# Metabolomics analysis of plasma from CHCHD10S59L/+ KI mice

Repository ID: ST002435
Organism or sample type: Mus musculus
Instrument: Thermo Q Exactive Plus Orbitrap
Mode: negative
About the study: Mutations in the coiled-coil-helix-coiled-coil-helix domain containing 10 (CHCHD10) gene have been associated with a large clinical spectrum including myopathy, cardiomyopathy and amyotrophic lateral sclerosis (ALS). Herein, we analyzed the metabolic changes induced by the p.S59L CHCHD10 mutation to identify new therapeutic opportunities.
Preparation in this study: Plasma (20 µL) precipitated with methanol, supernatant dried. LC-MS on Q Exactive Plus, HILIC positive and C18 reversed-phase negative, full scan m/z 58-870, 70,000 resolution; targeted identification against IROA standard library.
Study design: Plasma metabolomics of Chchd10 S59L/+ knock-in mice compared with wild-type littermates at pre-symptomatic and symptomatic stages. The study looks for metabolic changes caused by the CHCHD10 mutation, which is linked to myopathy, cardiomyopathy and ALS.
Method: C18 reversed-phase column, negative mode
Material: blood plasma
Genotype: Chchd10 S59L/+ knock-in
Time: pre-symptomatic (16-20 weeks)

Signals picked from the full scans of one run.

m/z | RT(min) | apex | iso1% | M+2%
118.926 | 2.85 | 2.7e5 | - | -
103.039 | 2.91 | 4.9e5 | - | -
118.926 | 2.92 | 3.0e5 | - | -
255.900 | 2.92 | 1.7e5 | - | -
87.044 | 2.93 | 3.5e5 | 6 | -
61.987 | 2.93 | 2.6e5 | - | -
281.914 | 2.93 | 2.3e5 | - | -
291.877 | 2.93 | 1.7e5 | - | -
247.963 | 2.93 | 1.8e5 | - | -
275.958 | 2.94 | 4.1e5 | - | -
293.874 | 2.94 | 1.9e5 | - | -
267.074 | 2.94 | 4.9e5 | - | -
103.039 | 2.95 | 4.3e5 | - | -
219.845 | 2.95 | 1.6e5 | - | -
305.100 | 2.99 | 1.5e5 | - | -
144.066 | 2.99 | 1.4e5 | - | -
118.926 | 3.02 | 2.8e5 | - | -
160.061 | 3.03 | 3.0e5 | 7 | -
209.834 | 3.07 | 2.2e5 | - | -
118.926 | 3.09 | 2.7e5 | - | -
118.926 | 3.11 | 2.6e5 | - | -
99.925 | 3.11 | 4.8e5 | - | -
103.039 | 3.13 | 3.6e5 | - | -
118.926 | 3.17 | 2.7e5 | - | -
163.941 | 3.18 | 2.3e5 | - | -
118.926 | 3.21 | 2.4e5 | - | -
207.836 | 3.21 | 6.4e5 | - | -
99.925 | 3.26 | 4.8e5 | - | -
103.039 | 3.26 | 3.4e5 | - | -
61.987 | 3.26 | 2.5e5 | - | -
205.839 | 3.29 | 6.9e5 | - | -
118.926 | 3.32 | 2.5e5 | - | -
248.033 | 3.35 | 2.3e5 | - | -
147.044 | 3.35 | 3.9e5 | - | -
118.926 | 3.35 | 2.2e5 | - | -
232.059 | 3.36 | 6.6e5 | 12 | -
128.034 | 3.36 | 4.8e5 | - | -
294.030 | 3.36 | 3.0e5 | 15 | -
113.925 | 3.36 | 2.6e5 | - | -
99.925 | 3.37 | 5.8e5 | - | -
299.936 | 3.37 | 4.5e5 | 13 | 61
428.068 | 3.37 | 4.3e5 | 24 | -
326.911 | 3.37 | 3.5e5 | 12 | 31
474.074 | 3.37 | 3.5e5 | - | -
355.000 | 3.37 | 2.7e5 | - | -
288.937 | 3.37 | 2.4e5 | - | -
123.901 | 3.37 | 2.1e5 | - | -
342.992 | 3.37 | 2.0e5 | - | -
353.021 | 3.37 | 2.0e5 | 13 | -
312.003 | 3.37 | 1.8e5 | 13 | 41
298.966 | 3.37 | 1.6e5 | - | -
290.934 | 3.37 | 1.5e5 | - | -
297.939 | 3.37 | 3.6e5 | - | -
318.010 | 3.37 | 2.3e5 | 24 | -
142.050 | 3.37 | 2.2e5 | - | -
360.957 | 3.38 | 1.8e5 | - | -
324.914 | 3.38 | 3.6e5 | - | -
370.128 | 3.39 | 3.4e5 | 16 | -
118.926 | 3.39 | 2.5e5 | - | -
100.039 | 3.39 | 1.7e5 | - | -
61.987 | 3.40 | 2.6e5 | - | -
174.828 | 3.42 | 4.0e5 | - | -
147.065 | 3.43 | 2.1e5 | 11 | -
99.925 | 3.44 | 4.7e5 | - | -
118.926 | 3.44 | 2.6e5 | - | -
122.893 | 3.46 | 3.9e5 | - | -
99.925 | 3.49 | 4.6e5 | - | -
118.926 | 3.51 | 2.6e5 | - | -
99.925 | 3.58 | 4.4e5 | - | -
118.926 | 3.58 | 2.4e5 | - | -
118.926 | 3.65 | 2.4e5 | - | -
233.931 | 3.68 | 3.0e5 | - | -
118.926 | 3.68 | 2.5e5 | - | -
118.926 | 3.72 | 2.3e5 | - | -
277.087 | 3.74 | 3.9e5 | 11 | 6
188.092 | 3.74 | 1.5e5 | - | -
118.926 | 3.75 | 2.4e5 | - | -
245.114 | 3.78 | 3.5e5 | - | -
113.023 | 3.85 | 2.6e5 | - | -
118.926 | 3.86 | 2.5e5 | - | -
236.930 | 3.89 | 1.9e5 | - | -
170.941 | 3.89 | 1.7e5 | - | -
297.120 | 3.90 | 1.5e5 | - | -
90.026 | 3.90 | 2.4e5 | - | -
117.055 | 3.91 | 4.8e5 | 6 | -
118.926 | 3.91 | 2.4e5 | - | -
99.925 | 4.00 | 4.7e5 | - | -
118.926 | 4.01 | 2.3e5 | - | -
198.936 | 4.03 | 7.9e5 | 4 | -
99.925 | 4.06 | 4.3e5 | - | -
142.050 | 4.06 | 1.9e5 | - | -
118.926 | 4.09 | 2.3e5 | - | -
131.034 | 4.13 | 4.9e5 | - | -
118.926 | 4.13 | 2.4e5 | - | -
118.926 | 4.16 | 2.3e5 | - | -
207.836 | 4.16 | 7.2e5 | - | -
205.936 | 4.18 | 2.1e5 | - | -
225.897 | 4.19 | 5.9e5 | - | -
352.854 | 4.21 | 4.8e5 | - | -
118.926 | 4.21 | 2.5e5 | - | -
